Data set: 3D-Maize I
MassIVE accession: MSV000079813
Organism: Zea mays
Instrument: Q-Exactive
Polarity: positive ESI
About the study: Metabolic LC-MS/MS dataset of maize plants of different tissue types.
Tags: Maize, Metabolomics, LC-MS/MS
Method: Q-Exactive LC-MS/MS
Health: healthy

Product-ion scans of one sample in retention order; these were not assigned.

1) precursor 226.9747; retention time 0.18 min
peak_list <- data.frame(mz = c(90.977, 113.965, 126.109, 131.976, 158.965, 164.002, 164.132, 205.007),
  int = c(100, 32, 7, 45, 7, 18, 9, 49))

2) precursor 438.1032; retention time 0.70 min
peak_list <- data.frame(mz = c(85.030, 150.029, 152.073, 190.050, 234.993, 352.106, 370.088, 394.111, 395.120, 438.101),
  int = c(2, 3, 2, 4, 3, 8, 26, 31, 5, 100))

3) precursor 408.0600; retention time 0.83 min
peak_list <- data.frame(mz = c(77.027, 197.964, 205.031, 215.975, 219.046, 265.003, 266.009, 277.089, 278.014, 279.024, 283.019, 284.022, 293.003, 294.005, 295.017, 368.047, 385.046, 386.051),
  int = c(5, 6, 6, 24, 7, 38, 7, 7, 5, 7, 89, 11, 54, 6, 11, 9, 100, 49))

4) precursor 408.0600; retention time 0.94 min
peak_list <- data.frame(mz = c(80.063, 157.967, 175.057, 183.984, 193.068, 215.975, 234.992, 265.007, 277.090, 278.014, 279.021, 283.013, 284.024, 291.024, 292.998, 294.005, 295.016, 296.023, 307.018, 368.047, 385.045, 386.051),
  int = c(7, 5, 5, 6, 6, 20, 5, 25, 15, 7, 5, 60, 7, 6, 76, 6, 6, 6, 6, 15, 100, 38))

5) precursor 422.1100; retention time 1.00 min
peak_list <- data.frame(mz = c(174.053, 227.056, 336.105, 337.114, 351.099, 354.107, 378.116, 379.118, 422.106),
  int = c(6, 4, 9, 2, 1, 1, 32, 7, 100))

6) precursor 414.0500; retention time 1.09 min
peak_list <- data.frame(mz = c(85.030, 127.040, 135.958, 145.051, 158.976, 234.991, 242.014, 278.016, 284.026, 296.024, 308.024, 319.994, 320.028, 364.955, 368.043, 369.051, 386.053, 387.063, 388.061),
  int = c(5, 7, 4, 4, 5, 35, 6, 5, 20, 6, 6, 5, 20, 5, 68, 9, 100, 26, 10))

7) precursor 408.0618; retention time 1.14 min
peak_list <- data.frame(mz = c(80.063, 169.968, 197.963, 215.972, 265.003, 278.015, 283.014, 284.019, 291.024, 292.998, 294.005, 295.017, 307.017, 320.029, 368.050, 385.000, 385.045, 386.052, 387.059),
  int = c(9, 5, 5, 20, 42, 4, 78, 22, 12, 71, 13, 15, 10, 4, 18, 5, 100, 43, 5))

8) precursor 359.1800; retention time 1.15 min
peak_list <- data.frame(mz = c(99.956, 136.040, 164.034, 182.047, 243.231, 260.117, 275.114, 317.086, 317.120, 334.239),
  int = c(4, 5, 55, 21, 5, 11, 22, 10, 100, 5))

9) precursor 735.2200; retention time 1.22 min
peak_list <- data.frame(mz = c(336.110, 354.108, 378.123, 422.106, 423.110),
  int = c(12, 4, 13, 100, 20))

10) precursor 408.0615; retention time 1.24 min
peak_list <- data.frame(mz = c(80.063, 169.968, 197.964, 215.972, 234.994, 253.007, 265.003, 266.010, 278.014, 283.014, 284.018, 291.024, 292.998, 294.000, 295.015, 296.024, 307.019, 311.012, 320.025, 368.043, 385.045, 386.051),
  int = c(10, 5, 8, 17, 7, 6, 33, 5, 6, 64, 16, 8, 63, 13, 11, 8, 7, 5, 5, 15, 100, 42))

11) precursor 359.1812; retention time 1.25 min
peak_list <- data.frame(mz = c(147.109, 195.165, 260.115, 275.113, 317.121, 344.332),
  int = c(6, 7, 11, 10, 100, 7))

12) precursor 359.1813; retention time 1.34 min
peak_list <- data.frame(mz = c(81.071, 85.029, 125.915, 152.073, 275.113, 317.121),
  int = c(10, 9, 7, 32, 10, 100))

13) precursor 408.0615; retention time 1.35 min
peak_list <- data.frame(mz = c(80.063, 183.984, 197.964, 215.972, 234.994, 265.003, 266.008, 277.006, 283.014, 284.018, 291.019, 292.998, 294.007, 295.013, 307.020, 308.026, 320.028, 320.999, 368.042, 385.046, 386.051, 387.059),
  int = c(11, 6, 8, 20, 11, 47, 10, 6, 84, 18, 12, 75, 15, 12, 9, 7, 6, 7, 14, 100, 48, 8))

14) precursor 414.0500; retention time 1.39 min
peak_list <- data.frame(mz = c(198.972, 216.981, 234.994, 278.014, 284.024, 308.026, 310.039, 320.026, 326.036, 368.000, 368.043, 369.054, 385.060, 386.053, 387.062, 388.059),
  int = c(4, 4, 25, 5, 12, 6, 4, 19, 7, 7, 58, 17, 4, 100, 20, 9))

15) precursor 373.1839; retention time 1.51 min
peak_list <- data.frame(mz = c(89.061, 97.030, 164.991, 178.052, 194.045, 195.139, 201.040, 203.055, 213.113, 218.182, 236.913, 373.185),
  int = c(4, 5, 3, 4, 37, 19, 23, 7, 7, 3, 4, 100))

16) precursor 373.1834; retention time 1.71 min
peak_list <- data.frame(mz = c(85.030, 89.061, 127.041, 130.088, 147.046, 150.057, 166.052, 166.087, 178.050, 193.122, 194.045, 195.139, 196.060, 201.037, 203.053, 212.095, 213.115, 313.119, 357.112, 373.183),
  int = c(2, 2, 3, 6, 2, 3, 8, 2, 47, 2, 10, 16, 11, 19, 11, 9, 8, 3, 8, 100))

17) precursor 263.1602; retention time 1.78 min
peak_list <- data.frame(mz = c(86.062, 87.046, 158.083, 159.085, 172.097),
  int = c(6, 15, 100, 12, 20))

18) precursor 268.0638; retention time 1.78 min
peak_list <- data.frame(mz = c(130.980, 148.990, 159.013, 177.022, 178.025, 179.020),
  int = c(10, 19, 36, 100, 9, 5))

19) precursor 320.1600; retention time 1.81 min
peak_list <- data.frame(mz = c(81.071, 120.058, 121.061, 122.055, 123.117, 320.163),
  int = c(5, 100, 7, 25, 25, 23))

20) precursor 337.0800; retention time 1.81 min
peak_list <- data.frame(mz = c(88.077, 131.967, 133.964, 147.044, 180.049, 181.054, 210.057, 211.065, 212.068, 246.034, 290.103, 292.026, 294.023),
  int = c(4, 20, 6, 6, 7, 14, 25, 100, 9, 4, 4, 17, 7))

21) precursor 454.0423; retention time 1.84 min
peak_list <- data.frame(mz = c(146.061, 158.976, 189.069, 198.972, 207.079, 216.983, 234.990, 242.015, 284.021, 296.024, 308.027, 320.021, 326.038, 368.042, 369.047, 385.047, 386.053, 387.055, 388.060),
  int = c(7, 4, 9, 7, 7, 8, 28, 4, 17, 6, 7, 18, 7, 67, 14, 15, 100, 23, 7))

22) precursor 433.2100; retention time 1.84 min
peak_list <- data.frame(mz = c(83.050, 85.030, 111.044, 127.077, 129.056, 149.098, 153.057, 155.070, 156.074, 173.081, 177.091, 179.070, 191.110, 193.089, 209.154, 217.107, 219.102, 237.112, 269.109, 389.186, 433.208),
  int = c(10, 4, 16, 6, 5, 7, 5, 100, 9, 19, 9, 7, 11, 8, 8, 16, 19, 32, 4, 9, 35))

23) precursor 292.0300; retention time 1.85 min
peak_list <- data.frame(mz = c(122.072, 131.967, 133.964, 143.094, 180.046, 181.054, 193.138, 199.065, 210.057, 211.065, 212.068),
  int = c(6, 59, 17, 8, 11, 40, 4, 6, 12, 100, 9))

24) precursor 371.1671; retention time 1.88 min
peak_list <- data.frame(mz = c(89.061, 119.050, 133.086, 147.044, 148.049, 149.098, 159.104, 163.041, 177.115, 191.143, 193.123, 195.139, 201.040, 203.053, 209.154, 327.207, 371.167),
  int = c(11, 3, 8, 46, 4, 5, 5, 9, 5, 7, 14, 4, 15, 14, 7, 6, 100))

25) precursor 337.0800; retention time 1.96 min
peak_list <- data.frame(mz = c(131.969, 133.966, 180.049, 181.054, 210.057, 211.065, 212.068, 292.032, 294.023),
  int = c(17, 5, 7, 14, 19, 100, 7, 13, 6))

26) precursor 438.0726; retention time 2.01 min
peak_list <- data.frame(mz = c(84.082, 98.977, 116.988, 177.010, 201.010, 203.052, 219.018, 237.028, 268.055, 286.064, 352.069, 370.037, 370.081, 371.084, 388.092, 412.093, 421.146, 422.151),
  int = c(6, 6, 5, 5, 4, 16, 8, 8, 6, 4, 16, 5, 100, 17, 8, 6, 48, 7))

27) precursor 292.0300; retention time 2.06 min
peak_list <- data.frame(mz = c(102.092, 122.071, 131.967, 133.964, 180.046, 181.054, 193.139, 199.064, 202.107, 210.057, 211.065, 212.068),
  int = c(4, 6, 59, 18, 8, 39, 5, 5, 4, 12, 100, 9))

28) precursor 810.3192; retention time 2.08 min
peak_list <- data.frame(mz = c(336.106, 368.043, 378.116, 379.119, 385.047, 386.053, 409.192, 410.113, 411.121, 411.199, 412.203, 422.105, 423.109, 424.109, 425.178),
  int = c(6, 7, 15, 5, 5, 11, 5, 10, 9, 100, 22, 83, 26, 5, 7))

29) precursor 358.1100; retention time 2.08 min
peak_list <- data.frame(mz = c(150.055, 178.050, 179.053, 196.060, 197.117),
  int = c(20, 100, 12, 8, 12))

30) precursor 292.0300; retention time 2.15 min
peak_list <- data.frame(mz = c(122.071, 131.967, 133.964, 180.046, 181.054, 199.065, 210.057, 211.065, 212.068),
  int = c(7, 63, 19, 11, 40, 6, 12, 100, 9))

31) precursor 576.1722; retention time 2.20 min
peak_list <- data.frame(mz = c(85.030, 86.061, 203.085, 299.060, 314.066, 315.071, 327.049, 329.065, 330.073, 345.061, 353.073, 368.077, 369.080, 394.099, 412.111, 430.113, 431.124),
  int = c(7, 24, 10, 24, 100, 19, 13, 23, 4, 8, 5, 29, 8, 5, 5, 28, 6))

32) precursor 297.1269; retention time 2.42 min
peak_list <- data.frame(mz = c(130.980, 148.990, 159.011, 177.022, 178.025, 252.069),
  int = c(5, 11, 49, 100, 8, 23))

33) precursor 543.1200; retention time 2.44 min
peak_list <- data.frame(mz = c(109.029, 127.039, 171.011, 246.019, 247.023, 260.096, 274.051, 275.053, 292.031, 292.061, 293.064),
  int = c(7, 7, 6, 42, 5, 5, 66, 13, 5, 100, 17))

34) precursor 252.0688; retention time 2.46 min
peak_list <- data.frame(mz = c(88.970, 105.001, 130.980, 148.990, 159.011, 160.014, 177.021, 178.025),
  int = c(5, 4, 19, 24, 86, 7, 100, 9))

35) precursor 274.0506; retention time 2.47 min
peak_list <- data.frame(mz = c(246.019, 247.022, 248.015, 274.051),
  int = c(100, 15, 4, 50))

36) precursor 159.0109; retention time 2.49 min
peak_list <- data.frame(mz = c(86.061, 88.970, 90.948, 97.009, 105.001, 106.993, 107.951, 113.964, 114.972, 125.003, 125.961, 128.951, 130.980, 131.974, 135.945, 146.961, 148.990, 149.994, 153.958, 159.013),
  int = c(7, 61, 10, 8, 12, 4, 5, 20, 5, 18, 9, 29, 44, 12, 16, 27, 100, 6, 12, 20))

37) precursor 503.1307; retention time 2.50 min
peak_list <- data.frame(mz = c(130.980, 148.990, 159.011, 177.022, 178.025, 252.069),
  int = c(5, 11, 42, 100, 7, 20))

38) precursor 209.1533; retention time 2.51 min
peak_list <- data.frame(mz = c(81.070, 83.050, 93.070, 95.086, 107.086, 109.065, 109.102, 121.065, 121.101, 123.080, 125.096, 133.101, 135.080, 149.096, 149.132, 151.112, 153.091, 163.148, 167.143, 173.132, 191.143, 209.157),
  int = c(26, 29, 34, 45, 71, 25, 35, 25, 51, 27, 59, 53, 37, 100, 31, 73, 24, 29, 25, 33, 61, 65))

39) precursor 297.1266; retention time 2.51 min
peak_list <- data.frame(mz = c(130.980, 148.990, 159.011, 160.014, 177.022, 178.025, 252.069, 253.072),
  int = c(8, 11, 75, 7, 100, 9, 26, 5))

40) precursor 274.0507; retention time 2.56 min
peak_list <- data.frame(mz = c(246.019, 247.023, 274.051),
  int = c(100, 15, 56))

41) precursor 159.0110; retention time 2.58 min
peak_list <- data.frame(mz = c(88.970, 90.948, 105.001, 113.964, 125.003, 125.961, 128.951, 130.980, 131.974, 135.946, 146.961, 148.990, 149.994, 153.956, 159.011),
  int = c(66, 5, 11, 11, 10, 5, 17, 41, 8, 9, 14, 100, 5, 7, 20))

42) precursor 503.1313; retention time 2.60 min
peak_list <- data.frame(mz = c(130.980, 148.990, 159.011, 177.022, 178.025, 252.069),
  int = c(5, 10, 44, 100, 8, 20))

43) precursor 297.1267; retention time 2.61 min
peak_list <- data.frame(mz = c(130.980, 148.990, 159.011, 160.014, 177.022, 178.025, 252.069, 253.072),
  int = c(9, 11, 88, 7, 100, 8, 29, 5))

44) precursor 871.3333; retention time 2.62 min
peak_list <- data.frame(mz = c(166.086, 172.042, 204.066, 205.069, 325.118, 357.144, 358.148, 487.169),
  int = c(9, 9, 100, 12, 12, 19, 5, 6))

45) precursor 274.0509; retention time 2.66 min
peak_list <- data.frame(mz = c(246.019, 247.022, 248.014, 274.051),
  int = c(100, 15, 5, 46))

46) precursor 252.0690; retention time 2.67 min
peak_list <- data.frame(mz = c(87.045, 130.980, 148.990, 159.011, 172.097, 177.022, 178.025),
  int = c(6, 9, 22, 36, 11, 100, 8))

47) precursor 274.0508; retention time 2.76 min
peak_list <- data.frame(mz = c(123.118, 245.996, 246.019, 247.022, 248.021, 274.051),
  int = c(5, 5, 100, 13, 4, 51))

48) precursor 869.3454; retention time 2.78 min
peak_list <- data.frame(mz = c(166.089, 204.065, 273.122, 289.118, 315.133, 333.144, 334.147, 351.154, 357.143),
  int = c(5, 29, 7, 7, 6, 100, 21, 10, 5))

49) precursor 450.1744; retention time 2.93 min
peak_list <- data.frame(mz = c(113.021, 155.072, 170.096, 173.083, 287.056, 288.059, 288.091, 288.120, 289.124, 433.208, 450.173),
  int = c(50, 21, 5, 5, 8, 6, 6, 100, 20, 15, 35))

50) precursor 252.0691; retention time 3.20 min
peak_list <- data.frame(mz = c(87.045, 95.086, 101.061, 107.087, 130.980, 148.990, 159.011, 172.097, 177.022, 178.025, 186.113, 235.134),
  int = c(22, 4, 4, 4, 10, 21, 35, 39, 100, 9, 6, 5))

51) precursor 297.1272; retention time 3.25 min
peak_list <- data.frame(mz = c(81.071, 95.087, 123.117, 130.981, 146.098, 148.990, 159.013, 177.022, 178.027, 179.020, 202.111, 252.069, 275.057),
  int = c(7, 4, 9, 6, 4, 10, 42, 100, 8, 5, 6, 24, 13))

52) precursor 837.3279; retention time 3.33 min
peak_list <- data.frame(mz = c(136.077, 138.092, 166.086, 172.039, 190.053, 204.066, 205.069, 325.124, 357.144, 358.155, 487.169),
  int = c(4, 6, 11, 10, 5, 100, 14, 14, 23, 5, 6))

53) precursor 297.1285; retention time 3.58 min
peak_list <- data.frame(mz = c(81.071, 89.061, 103.076, 107.087, 109.102, 123.119, 133.065, 146.097, 148.992, 159.011, 175.007, 177.022, 193.019, 202.110, 232.930, 250.941, 252.069),
  int = c(15, 4, 5, 4, 5, 14, 55, 7, 6, 58, 5, 100, 4, 12, 5, 5, 35))

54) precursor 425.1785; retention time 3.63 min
peak_list <- data.frame(mz = c(81.071, 123.118, 202.111, 241.109, 243.047, 245.067, 287.009, 287.037, 288.046, 289.053, 290.061, 381.196),
  int = c(8, 7, 8, 8, 16, 11, 5, 100, 13, 93, 12, 8))

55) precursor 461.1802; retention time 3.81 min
peak_list <- data.frame(mz = c(83.050, 111.046, 129.055, 133.065, 134.070, 147.046, 163.039),
  int = c(5, 7, 11, 100, 9, 10, 29))

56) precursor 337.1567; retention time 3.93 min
peak_list <- data.frame(mz = c(81.071, 95.087, 99.045, 107.087, 123.110, 123.118, 143.095, 145.031, 145.051, 146.034, 177.055, 178.060, 184.135, 202.110, 218.743),
  int = c(15, 5, 5, 5, 4, 22, 11, 31, 7, 5, 100, 18, 5, 21, 4))

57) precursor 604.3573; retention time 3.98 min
peak_list <- data.frame(mz = c(148.114, 160.114, 192.138, 193.144, 220.113, 220.133, 221.137, 248.128, 249.132, 280.154, 281.163),
  int = c(5, 12, 36, 6, 5, 88, 15, 43, 11, 100, 20))

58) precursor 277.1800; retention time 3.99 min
peak_list <- data.frame(mz = c(81.071, 87.045, 105.071, 109.103, 121.102, 149.024, 158.082, 172.097, 173.103),
  int = c(7, 54, 7, 7, 4, 11, 4, 100, 9))

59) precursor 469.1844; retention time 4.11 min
peak_list <- data.frame(mz = c(81.071, 93.071, 95.050, 121.103, 123.118, 133.066, 218.138, 251.042, 319.120, 330.250, 403.178, 451.179, 469.182),
  int = c(4, 3, 3, 3, 3, 19, 3, 3, 4, 3, 3, 6, 100))

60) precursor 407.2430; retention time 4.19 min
peak_list <- data.frame(mz = c(81.071, 85.030, 109.102, 123.118, 133.067, 133.102, 155.072, 284.804, 362.747, 389.184, 407.241),
  int = c(5, 3, 4, 5, 5, 4, 4, 3, 3, 5, 100))

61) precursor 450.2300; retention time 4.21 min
peak_list <- data.frame(mz = c(81.071, 111.046, 133.065, 134.070, 135.072, 155.072, 156.076, 173.081, 217.107, 389.188, 433.207, 434.211),
  int = c(5, 16, 40, 37, 9, 100, 9, 23, 19, 13, 80, 21))

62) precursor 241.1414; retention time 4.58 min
peak_list <- data.frame(mz = c(81.071, 87.046, 88.049, 95.087, 107.087, 109.103, 121.103, 123.119, 158.084, 172.100, 173.101, 186.225, 209.063, 210.067, 223.173, 241.141),
  int = c(12, 26, 6, 12, 4, 8, 7, 7, 8, 28, 12, 6, 100, 20, 8, 97))

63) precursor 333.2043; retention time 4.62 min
peak_list <- data.frame(mz = c(81.071, 87.045, 90.978, 91.055, 93.071, 95.087, 109.103, 111.082, 120.059, 121.103, 188.806, 196.148, 270.338, 287.122, 315.197),
  int = c(51, 100, 33, 25, 30, 40, 31, 25, 63, 57, 30, 57, 29, 30, 55))
